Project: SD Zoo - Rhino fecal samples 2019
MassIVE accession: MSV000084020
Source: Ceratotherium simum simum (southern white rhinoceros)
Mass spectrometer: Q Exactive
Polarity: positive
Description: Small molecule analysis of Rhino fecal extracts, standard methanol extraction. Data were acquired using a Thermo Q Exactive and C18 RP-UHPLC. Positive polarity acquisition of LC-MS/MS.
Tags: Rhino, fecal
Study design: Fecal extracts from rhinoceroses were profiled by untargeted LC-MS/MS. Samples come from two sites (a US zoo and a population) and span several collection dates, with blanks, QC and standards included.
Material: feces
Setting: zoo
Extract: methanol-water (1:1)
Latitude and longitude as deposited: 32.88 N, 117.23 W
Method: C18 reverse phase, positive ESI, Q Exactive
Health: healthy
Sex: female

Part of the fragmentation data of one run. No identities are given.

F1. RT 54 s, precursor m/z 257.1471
intermediate (5-25%): 128.071, 166.163, 212.128
dominant (above 25% of base peak): 140.068

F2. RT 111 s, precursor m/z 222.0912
minor (below 5%): 59.993
dominant (above 25% of base peak): 222.091

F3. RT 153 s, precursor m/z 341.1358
minor (below 5%): 58.897, 61.904
intermediate (5-25%): 75.934, 156.966
dominant (above 25% of base peak): 341.134

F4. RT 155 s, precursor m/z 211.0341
minor (below 5%): 57.034, 72.043
intermediate (5-25%): 81.034, 81.070, 83.086, 85.065, 97.064, 187.034, 193.122, 194.045
dominant (above 25% of base peak): 211.034

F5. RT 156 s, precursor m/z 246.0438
minor (below 5%): 61.014
intermediate (5-25%): 62.060, 239.267
dominant (above 25% of base peak): 205.017, 223.028, 241.038

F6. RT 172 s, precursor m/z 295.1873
minor (below 5%): 55.935, 187.914, 196.095, 205.048, 239.037, 285.062, 291.802
intermediate (5-25%): 277.143
dominant (above 25% of base peak): 295.188

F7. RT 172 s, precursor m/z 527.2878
minor (below 5%): 255.127, 320.146
intermediate (5-25%): 273.137, 284.125, 302.135, 491.267, 509.278
dominant (above 25% of base peak): 265.111, 283.121, 301.132, 319.142, 527.289

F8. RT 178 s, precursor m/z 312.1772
minor (below 5%): 109.072, 123.874, 153.068, 168.200, 181.083, 186.006
intermediate (5-25%): 123.044
dominant (above 25% of base peak): 312.178

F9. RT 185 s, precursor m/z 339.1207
minor (below 5%): 63.061, 67.054, 78.080, 108.983, 113.060, 117.938, 205.062, 209.078, 278.829, 298.082, 317.127
intermediate (5-25%): 297.079
dominant (above 25% of base peak): 339.117

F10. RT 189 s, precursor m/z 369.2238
intermediate (5-25%): 107.049, 145.065, 209.078, 213.759, 243.150
dominant (above 25% of base peak): 369.222

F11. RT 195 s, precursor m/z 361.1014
minor (below 5%): 81.070, 121.101, 157.204, 267.061, 305.174, 333.106, 333.169, 341.876
intermediate (5-25%): 95.085, 211.034, 213.163, 215.178, 259.169, 287.165, 297.087, 325.081, 343.092
dominant (above 25% of base peak): 361.102

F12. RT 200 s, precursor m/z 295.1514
intermediate (5-25%): 81.070, 93.070, 95.086, 105.070, 109.102, 123.042, 181.083, 237.110, 277.141
dominant (above 25% of base peak): 295.151
